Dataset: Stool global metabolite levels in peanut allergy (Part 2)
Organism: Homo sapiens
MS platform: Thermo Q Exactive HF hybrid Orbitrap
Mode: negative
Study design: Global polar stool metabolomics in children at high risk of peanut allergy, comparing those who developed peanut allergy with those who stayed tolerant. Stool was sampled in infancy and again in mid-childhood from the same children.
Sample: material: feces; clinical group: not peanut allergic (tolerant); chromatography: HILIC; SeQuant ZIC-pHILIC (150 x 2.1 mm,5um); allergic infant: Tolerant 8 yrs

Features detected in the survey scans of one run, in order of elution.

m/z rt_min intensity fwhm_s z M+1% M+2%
93.0003 2.49 5.7e4 55 - - -
91.0389 2.51 9.6e4 12 - - -
107.0354 2.54 4.9e4 8 - - -
132.0560 2.56 4.2e4 9 - - -
115.0392 2.58 4.9e4 13 - - -
90.0266 2.58 4.1e4 21 - - -
442.2591 2.61 4.5e4 9 - - -
493.3352 2.64 2.2e5 10 1 26 -
566.4788 2.64 1.0e5 10 - - -
437.2487 2.64 1.0e5 16 2 64 -
123.9013 2.64 6.4e4 10 - - -
625.4794 2.64 5.9e4 6 - - -
528.3075 2.64 5.1e4 10 - - -
477.3046 2.64 4.5e4 8 - - -
465.4848 2.64 4.5e4 8 - - -
696.5587 2.64 3.9e4 8 - - -
220.1784 2.66 1.7e5 135 - - -
794.5077 2.66 1.7e5 8 1 41 -
479.3190 2.66 1.5e5 8 1 35 -
447.2697 2.66 1.2e5 11 2 51 -
434.2619 2.66 1.1e5 11 - - -
573.4524 2.66 9.1e4 13 - - -
101.0598 2.66 8.6e4 8 - - -
575.4689 2.66 8.0e4 17 - - -
450.2570 2.66 7.6e4 8 1 34 -
718.5087 2.66 7.4e4 13 - - -
553.4261 2.66 6.5e4 10 - - -
703.4913 2.66 6.5e4 6 - - -
764.5487 2.66 6.3e4 6 1 40 -
760.5177 2.66 5.9e4 10 - - -
767.5313 2.66 5.8e4 6 - - -
237.1242 2.66 5.0e4 15 - - -
641.5508 2.66 4.9e4 6 - - -
587.4673 2.66 4.7e4 10 - - -
302.6251 2.66 4.7e4 8 - - -
651.4992 2.66 4.6e4 8 - - -
565.3527 2.66 4.6e4 8 - - -
611.5041 2.66 4.6e4 6 - - -
633.5101 2.66 4.5e4 8 - - -
143.0707 2.66 4.3e4 28 - - -
